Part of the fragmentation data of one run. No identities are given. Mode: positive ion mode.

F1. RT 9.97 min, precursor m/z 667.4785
Mass|height
124.081|13
133.087|100
144.077|69
146.094|13
155.099|16
166.089|38
177.112|72
188.103|27
221.138|37
265.163|17
333.189|23
377.211|26
421.241|24
657.362|13

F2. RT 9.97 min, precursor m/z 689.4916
Mass|height
133.088|100
135.098|14
144.075|34
155.097|15
166.091|27
175.098|13
177.113|83
188.102|17
210.115|18
221.139|24
333.190|27
377.216|29
421.247|18
459.282|14

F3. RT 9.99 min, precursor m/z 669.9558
Mass|height
133.087|100
144.077|57
166.092|49
177.112|69
188.101|24
210.114|20
221.138|21
289.161|12
333.187|46
377.214|38
378.215|16
421.240|14
471.327|13
485.339|12

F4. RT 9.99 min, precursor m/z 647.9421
Mass|height
124.081|18
133.087|100
144.076|89
166.089|70
177.111|77
188.103|38
210.114|24
221.136|23
333.185|48
375.200|17
377.212|40
378.211|16
421.240|27
471.326|15

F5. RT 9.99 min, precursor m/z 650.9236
Mass|height
133.087|5
144.078|7
166.090|3
177.112|6
188.102|3
221.140|3
289.163|2
333.183|2
377.216|3
419.224|2
421.240|3
647.470|20
648.472|22
650.922|100

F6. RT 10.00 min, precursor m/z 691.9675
Mass|height
117.093|31
133.087|58
144.076|33
166.089|50
177.109|34
188.100|53
650.420|100
650.923|54
651.417|57

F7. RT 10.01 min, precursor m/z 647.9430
Mass|height
117.094|14
133.087|78
144.077|55
166.089|29
177.111|100
188.102|26
210.114|15
221.136|26
225.258|17
232.127|24
333.184|24
377.215|45
419.219|20
421.238|30

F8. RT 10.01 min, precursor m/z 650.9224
Mass|height
133.087|4
144.076|5
166.089|6
177.110|6
188.100|3
221.140|2
333.185|4
377.214|5
419.225|1
421.236|3
427.295|2
647.467|15
648.472|17
650.921|100

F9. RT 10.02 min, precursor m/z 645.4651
Mass|height
102.069|15
133.087|100
134.090|13
144.078|38
166.090|33
177.111|98
210.114|15
221.137|36
289.160|14
333.187|19
377.211|33
413.277|17
415.252|14
421.237|14

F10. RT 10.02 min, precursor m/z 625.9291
Mass|height
133.087|100
144.076|88
166.089|58
177.112|100
178.116|20
188.101|39
221.137|47
289.162|21
333.186|50
375.198|20
377.213|52
419.223|31
421.240|35
613.337|23

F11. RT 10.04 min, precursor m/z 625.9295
Mass|height
117.093|16
133.087|100
144.076|69
166.088|40
177.112|83
188.102|36
221.138|22
232.129|16
333.187|37
375.195|18
377.215|48
419.223|14
421.239|26
613.339|15

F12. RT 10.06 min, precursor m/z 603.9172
Mass|height
133.087|100
144.076|66
155.099|22
166.090|64
177.112|73
188.102|21
221.138|31
333.186|38
375.196|22
377.213|37
378.217|18
419.219|17
421.238|32
569.307|19

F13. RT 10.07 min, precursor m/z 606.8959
Mass|height
133.085|7
144.078|5
166.089|5
177.113|5
289.161|2
333.188|5
377.213|3
421.241|2
603.442|22
604.445|42
606.896|100

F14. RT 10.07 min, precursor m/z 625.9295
Mass|height
102.069|14
133.087|60
144.077|33
166.089|34
177.112|41
188.102|30
221.141|13
283.262|100
284.267|21
333.185|25
377.216|30
421.237|14
501.346|18

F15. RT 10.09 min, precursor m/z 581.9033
Mass|height
133.087|100
144.077|65
166.090|47
177.113|79
188.101|27
210.116|15
221.137|27
283.264|37
331.174|15
333.188|39
377.211|60
378.217|19
421.239|19
569.310|18

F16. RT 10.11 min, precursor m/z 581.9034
Mass|height
133.087|100
144.077|77
166.090|36
177.112|86
188.102|25
210.115|20
221.137|21
222.148|20
283.262|46
289.162|27
333.186|25
377.212|40
378.215|25
421.241|22

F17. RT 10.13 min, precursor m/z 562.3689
Mass|height
133.087|4
144.076|4
177.112|4
559.417|87
560.420|75
562.367|100

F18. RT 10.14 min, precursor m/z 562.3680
Mass|height
133.087|6
377.213|4
559.417|100
560.420|91
562.367|72

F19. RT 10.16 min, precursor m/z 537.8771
Mass|height
133.087|100
134.090|19
144.077|70
166.088|38
177.111|87
178.112|20
221.138|25
283.264|19
333.187|45
375.199|17
377.214|41
419.230|22
421.239|20
525.286|20

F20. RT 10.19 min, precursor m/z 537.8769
Mass|height
133.088|100
134.095|25
144.077|43
166.088|60
177.113|97
188.098|25
221.138|23
283.262|26
289.157|27
331.169|23
333.185|47
377.210|39

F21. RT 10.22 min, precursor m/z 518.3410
Mass|height
133.087|7
144.077|10
515.391|100
516.393|83
518.340|58

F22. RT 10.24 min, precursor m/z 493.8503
Mass|height
133.087|100
144.078|36
166.090|45
177.112|65
188.103|21
221.138|27
333.187|30
334.192|27
377.217|34
378.215|22
419.229|21
421.233|38
465.263|25
481.255|21

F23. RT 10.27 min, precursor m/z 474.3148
Mass|height
133.086|5
144.075|5
177.110|8
397.324|16
398.335|4
437.234|6
471.362|83
472.365|46
474.313|100

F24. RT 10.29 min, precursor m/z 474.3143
Mass|height
144.076|11
339.311|10
397.325|28
421.240|10
471.362|96
472.364|52
474.314|100

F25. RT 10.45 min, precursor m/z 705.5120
Mass|height
704.472|3
705.510|100

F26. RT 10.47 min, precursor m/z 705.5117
Mass|height
705.508|100

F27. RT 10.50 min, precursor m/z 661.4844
Mass|height
661.484|100

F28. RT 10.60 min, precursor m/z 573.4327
Mass|height
133.088|3
573.432|100

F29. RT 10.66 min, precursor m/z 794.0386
Mass|height
117.093|22
133.088|100
144.078|35
166.089|35
177.113|55
188.102|28
199.129|18
210.112|36
265.164|27
333.187|24
421.241|24
463.245|19
471.332|21
513.381|19

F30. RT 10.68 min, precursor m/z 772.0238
Mass|height
133.088|100
144.077|56
155.099|20
166.089|54
177.112|74
188.103|31
221.138|26
254.142|25
265.170|18
276.153|23
333.195|18
413.288|30
421.242|25
444.291|18

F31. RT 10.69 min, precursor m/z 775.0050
Mass|height
133.086|5
144.078|10
166.091|9
177.115|5
188.100|4
210.114|4
254.136|4
333.186|4
358.267|4
375.198|4
421.236|7
465.264|3
529.368|3
775.006|100

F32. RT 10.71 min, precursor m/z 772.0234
Mass|height
133.086|100
144.078|38
166.088|36
177.114|22
188.101|44
210.116|29
221.133|20
232.130|24
265.163|19
276.154|21
289.156|28
333.186|25
557.440|21
772.030|21

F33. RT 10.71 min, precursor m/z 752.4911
Mass|height
133.087|11
144.077|11
166.089|4
177.112|6
188.101|4
210.114|4
221.136|3
232.126|4
289.165|3
333.185|4
377.213|2
421.236|2
750.519|3
752.488|100

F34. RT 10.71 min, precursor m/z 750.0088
Mass|height
133.087|100
144.078|46
166.088|41
175.097|18
177.112|63
188.100|29
210.115|22
221.137|34
265.161|17
333.189|14
377.214|28
421.231|17
457.311|15
527.383|14

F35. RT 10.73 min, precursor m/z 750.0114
Mass|height
117.091|23
133.087|100
134.093|16
144.076|69
166.090|57
175.095|18
177.113|51
178.113|28
188.101|42
210.111|21
221.135|30
254.142|17
377.210|39
421.245|20

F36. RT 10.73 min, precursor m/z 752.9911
Mass|height
133.088|5
144.077|11
166.089|7
177.112|5
188.100|3
221.140|3
333.189|4
377.215|4
421.236|3
427.302|3
701.375|2
752.990|100

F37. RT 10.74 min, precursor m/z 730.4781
Mass|height
133.086|8
144.076|9
166.088|6
177.111|12
210.115|3
221.138|2
243.118|2
333.188|3
377.217|5
421.232|2
469.348|2
507.279|2
513.390|2
730.475|100

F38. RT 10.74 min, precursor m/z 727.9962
Mass|height
117.093|24
124.082|20
133.086|100
144.077|79
166.090|69
177.113|97
188.101|42
221.137|30
232.126|22
289.161|19
333.188|45
377.212|32
378.220|23
421.240|34

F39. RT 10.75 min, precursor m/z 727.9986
Mass|height
124.083|15
133.087|100
144.077|58
155.100|17
166.089|64
177.113|50
188.102|29
199.093|14
210.114|44
221.138|17
265.163|19
333.187|25
377.212|35
419.226|15

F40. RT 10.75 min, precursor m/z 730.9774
Mass|height
111.119|2
133.087|7
144.076|7
166.091|3
175.096|2
177.111|4
188.101|5
210.113|2
377.214|4
421.237|3
543.379|3
728.508|2
729.008|2
730.976|100

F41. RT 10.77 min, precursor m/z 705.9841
Mass|height
133.086|100
134.088|29
144.077|81
166.090|92
177.112|79
188.102|36
210.115|27
221.136|36
333.184|29
377.210|44
421.238|25
465.265|18
701.384|22
705.988|22

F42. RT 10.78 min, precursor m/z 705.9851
Mass|height
133.087|100
134.089|22
144.077|75
166.090|78
177.112|70
178.113|24
188.102|41
210.116|26
221.134|57
333.192|53
336.253|25
377.212|42
421.238|34
701.397|20

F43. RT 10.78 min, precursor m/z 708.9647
Mass|height
133.086|6
144.077|4
166.091|7
177.111|7
188.104|4
210.112|2
221.137|3
232.125|1
333.184|2
377.213|4
419.217|2
421.236|3
701.393|2
708.964|100

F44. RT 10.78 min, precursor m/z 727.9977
Mass|height
133.086|59
144.076|78
166.088|65
177.110|100
210.117|36
243.115|31
314.237|34
377.214|67

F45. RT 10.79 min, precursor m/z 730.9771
Mass|height
133.088|15
144.075|13
166.089|10
177.110|13
188.104|9
333.183|6
377.203|8
419.225|7
499.349|7
686.450|9
730.978|100

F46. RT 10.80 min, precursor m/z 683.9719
Mass|height
133.087|100
144.076|64
166.089|63
177.112|72
188.101|22
210.116|43
221.137|24
232.132|20
265.164|18
289.161|23
333.185|35
377.213|30
421.242|37
657.367|18

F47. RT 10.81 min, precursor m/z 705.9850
Mass|height
102.065|20
133.086|100
144.077|57
166.090|92
177.111|70
188.103|29
210.113|26
221.138|19
254.144|15
333.184|21
377.212|36
421.238|51
427.305|17
471.317|18

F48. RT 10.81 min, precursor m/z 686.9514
Mass|height
133.087|5
144.077|7
166.090|8
177.113|4
188.103|4
197.226|1
221.138|2
232.128|2
265.160|2
333.189|4
377.212|3
378.218|1
421.238|4
686.950|100

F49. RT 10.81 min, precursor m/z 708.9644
Mass|height
133.090|5
144.077|9
166.089|5
177.114|8
188.102|6
210.113|3
221.134|4
333.186|5
377.213|5
421.237|5
515.342|3
707.454|3
708.962|100

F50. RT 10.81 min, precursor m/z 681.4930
Mass|height
133.087|98
144.077|76
155.098|17
166.090|44
177.112|100
188.102|31
210.115|17
221.136|24
232.127|13
265.163|15
333.187|24
377.211|27
421.237|18
679.425|13

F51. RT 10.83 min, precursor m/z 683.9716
Mass|height
133.086|100
144.077|69
166.089|45
177.112|93
188.103|26
210.115|16
221.137|34
232.128|18
289.161|19
333.187|17
377.216|23
419.224|16
421.243|18
657.363|19

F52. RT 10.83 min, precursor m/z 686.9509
Mass|height
133.088|5
144.077|8
166.091|6
177.111|7
188.103|3
210.115|2
221.137|2
287.146|2
289.161|3
333.187|2
377.212|3
421.241|2
657.348|2
686.950|100

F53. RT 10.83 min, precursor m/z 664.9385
Mass|height
133.087|6
144.077|6
166.089|5
177.111|8
188.102|3
210.114|2
333.185|3
375.196|1
377.213|3
419.223|1
421.239|2
457.320|1
513.388|2
664.938|100

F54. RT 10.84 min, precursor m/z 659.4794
Mass|height
133.087|100
144.077|52
155.099|18
166.090|41
177.112|87
188.103|23
210.115|18
221.136|24
232.127|15
289.158|17
333.188|22
377.212|34
378.217|16
657.375|20

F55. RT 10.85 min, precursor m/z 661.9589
Mass|height
133.086|93
144.077|53
166.090|48
177.111|100
188.102|16
210.115|20
221.137|28
265.167|13
333.185|27
377.212|42
421.237|32
471.321|13
499.358|18
659.467|18

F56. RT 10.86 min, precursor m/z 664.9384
Mass|height
131.075|1
133.087|4
144.077|7
166.089|4
177.111|5
188.100|2
210.111|2
221.137|2
333.187|2
377.212|3
421.238|2
613.342|1
657.364|1
664.938|100

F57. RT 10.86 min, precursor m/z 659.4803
Mass|height
102.069|10
133.087|100
144.077|50
155.098|15
166.089|42
177.112|67
188.102|30
210.116|17
221.138|35
333.188|21
377.214|17
419.226|10
421.240|15
657.367|17

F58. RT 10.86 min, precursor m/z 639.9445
Mass|height
133.086|100
144.077|61
166.088|49
177.112|61
188.101|25
221.138|31
232.125|15
289.158|15
333.188|17
377.212|49
421.238|16
463.249|17
485.334|13
613.339|15

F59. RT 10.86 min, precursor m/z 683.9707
Mass|height
133.086|96
134.092|40
144.076|66
177.112|100
188.104|40
221.137|37
265.160|39
419.230|37
642.418|65
642.934|48
643.424|50

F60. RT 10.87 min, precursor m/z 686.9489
Mass|height
133.088|14
144.078|7
177.111|7
221.132|7
642.423|17
642.926|15
643.424|7
686.948|100

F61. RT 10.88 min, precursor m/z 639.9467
Mass|height
133.087|100
144.077|58
166.090|50
177.112|56
188.103|23
210.115|21
221.137|35
265.160|9
333.186|27
341.342|12
377.213|43
419.224|13
421.242|20
613.345|15

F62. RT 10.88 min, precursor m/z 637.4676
Mass|height
102.068|18
133.087|91
144.077|69
155.099|16
166.090|46
177.112|100
188.103|26
210.115|19
221.137|30
232.127|16
333.184|26
377.214|43
419.224|14
421.237|27

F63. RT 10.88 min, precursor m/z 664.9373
Mass|height
133.087|10
144.076|5
166.088|6
177.111|7
178.117|5
188.104|3
210.116|3
421.248|3
601.412|3
664.938|100

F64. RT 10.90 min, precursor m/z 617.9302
Mass|height
133.087|84
144.077|52
166.090|56
177.112|100
188.103|29
210.115|20
221.138|33
289.160|20
333.186|32
377.212|34
421.238|29
499.369|20
613.338|22
615.444|64

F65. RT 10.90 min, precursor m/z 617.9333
Mass|height
102.069|12
133.087|100
144.077|57
166.088|35
177.112|70
188.101|18
210.113|27
221.137|20
333.189|25
377.213|22
421.239|22
569.313|13
613.340|24
615.441|41

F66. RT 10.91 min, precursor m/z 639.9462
Mass|height
133.087|100
144.076|69
166.089|58
177.112|84
188.101|29
210.118|21
221.139|38
232.132|24
287.147|35
309.190|25
333.186|35
377.210|62
378.208|20
421.239|25

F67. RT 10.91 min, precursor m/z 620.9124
Mass|height
133.087|5
144.077|6
166.089|3
177.113|4
188.103|3
210.112|2
221.136|2
265.157|1
333.187|2
377.213|4
419.218|1
421.239|2
613.333|1
620.912|100

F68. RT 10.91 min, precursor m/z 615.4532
Mass|height
102.068|20
124.081|15
133.087|66
144.077|52
155.099|18
166.090|29
177.112|100
188.102|25
210.114|13
221.139|20
333.186|21
377.213|16
421.240|19
613.339|15

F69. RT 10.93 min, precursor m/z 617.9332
Mass|height
102.067|18
133.087|100
134.091|13
144.077|55
166.090|46
177.112|57
188.102|28
221.139|23
289.163|13
333.187|23
377.211|45
421.240|30
613.341|14
615.444|21

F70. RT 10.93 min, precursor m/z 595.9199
Mass|height
133.087|100
144.077|52
155.100|17
166.090|43
177.112|75
188.100|25
210.115|19
221.137|40
265.162|14
289.162|20
333.188|29
377.215|24
421.240|27
569.315|16

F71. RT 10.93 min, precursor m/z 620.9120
Mass|height
133.087|2
144.076|7
166.091|6
177.111|6
199.096|2
221.140|2
265.165|2
333.180|4
377.214|4
421.236|2
487.328|2
569.298|2
613.343|2
620.911|100

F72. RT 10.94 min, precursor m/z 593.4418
Mass|height
124.080|17
133.087|100
144.078|50
155.099|13
166.090|33
177.112|69
188.104|19
210.113|13
221.139|20
333.186|20
377.217|35
421.241|19
525.288|12
557.408|14

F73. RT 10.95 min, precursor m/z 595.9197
Mass|height
102.071|17
124.082|16
133.086|100
144.076|56
166.089|55
177.112|77
188.103|25
221.139|27
333.188|32
375.198|17
377.216|25
419.226|15
421.237|26
569.312|20

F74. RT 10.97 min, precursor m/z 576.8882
Mass|height
133.086|6
144.076|4
166.089|6
177.110|4
188.102|3
221.136|2
333.189|3
375.199|2
377.212|4
419.226|2
421.237|3
515.354|2
570.318|2
576.885|100

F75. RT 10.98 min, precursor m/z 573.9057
Mass|height
102.069|16
133.087|98
144.076|53
166.089|58
177.111|100
188.100|15
221.137|26
333.188|20
377.212|46
419.225|18
421.234|29
485.340|16
569.309|18
570.320|14

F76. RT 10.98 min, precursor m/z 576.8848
Mass|height
133.087|3
144.077|5
166.089|2
177.112|4
188.102|3
221.143|2
295.309|2
333.186|3
377.217|3
419.223|2
421.237|2
569.315|2
570.315|2
576.884|100

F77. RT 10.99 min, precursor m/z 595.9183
Mass|height
102.067|35
124.082|36
133.087|70
144.079|44
166.087|42
177.110|79
188.101|100
200.007|30
210.114|33
221.142|31
377.208|49
421.243|30

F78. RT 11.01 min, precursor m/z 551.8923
Mass|height
133.086|100
144.076|78
166.088|31
177.111|81
188.104|25
221.137|24
265.169|19
331.173|15
333.186|17
377.210|25
419.229|15
421.242|27
525.283|30
529.369|15

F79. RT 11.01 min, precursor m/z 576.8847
Mass|height
133.088|10
134.093|4
144.078|10
166.091|8
177.114|7
282.277|4
295.306|4
333.191|4
377.207|4
421.239|6
422.245|4
569.308|4
576.884|100

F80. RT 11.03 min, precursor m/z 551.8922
Mass|height
133.086|100
144.075|58
166.087|30
177.110|62
188.101|15
221.140|13
333.184|34
375.195|16
377.211|37
421.238|21
501.339|18
513.370|16
525.282|18
526.285|14

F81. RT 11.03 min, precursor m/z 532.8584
Mass|height
133.086|10
144.076|6
166.088|3
177.113|7
178.114|3
188.102|4
221.137|3
375.194|2
421.237|3
481.253|3
525.292|4
532.858|100

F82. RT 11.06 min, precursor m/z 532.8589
Mass|height
133.086|9
144.078|5
166.093|3
177.111|7
188.100|3
199.090|2
221.134|3
333.182|4
377.210|4
419.222|3
481.259|3
525.286|4
526.293|3
532.859|100

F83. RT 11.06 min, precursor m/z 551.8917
Mass|height
133.085|85
144.076|100
177.111|79
334.193|34
419.237|36
421.241|50
525.286|40

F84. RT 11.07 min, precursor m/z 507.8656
Mass|height
133.086|100
134.090|40
135.099|23
144.077|77
166.087|32
177.110|75
188.102|22
221.138|24
289.157|21
333.186|33
375.205|25
377.210|60
421.243|46
481.259|59

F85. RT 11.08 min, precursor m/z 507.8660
Mass|height
133.087|100
144.076|57
166.088|31
177.112|72
221.137|31
305.156|15
333.189|24
377.215|40
378.213|21
419.227|18
421.237|22
437.230|17
457.314|13
481.261|41

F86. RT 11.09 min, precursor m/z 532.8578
Mass|height
133.088|10
177.111|10
221.136|10
481.267|14
532.856|100

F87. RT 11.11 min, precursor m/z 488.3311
Mass|height
133.087|8
144.077|5
177.112|16
221.140|7
333.187|6
437.234|7
481.261|6
488.331|100

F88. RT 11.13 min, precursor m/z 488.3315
Mass|height
133.087|6
144.077|6
177.112|11
333.177|7
481.263|10
488.330|100

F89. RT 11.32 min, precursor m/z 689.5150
Mass|height
689.516|100

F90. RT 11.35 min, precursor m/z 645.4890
Mass|height
645.490|100

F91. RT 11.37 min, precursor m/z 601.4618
Mass|height
601.463|100

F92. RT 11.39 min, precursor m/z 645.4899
Mass|height
645.490|100

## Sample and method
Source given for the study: Homo sapiens
Instrument: maXis
Material: child mattress dust
Health: no asthma
Dataset: Mattress Dust
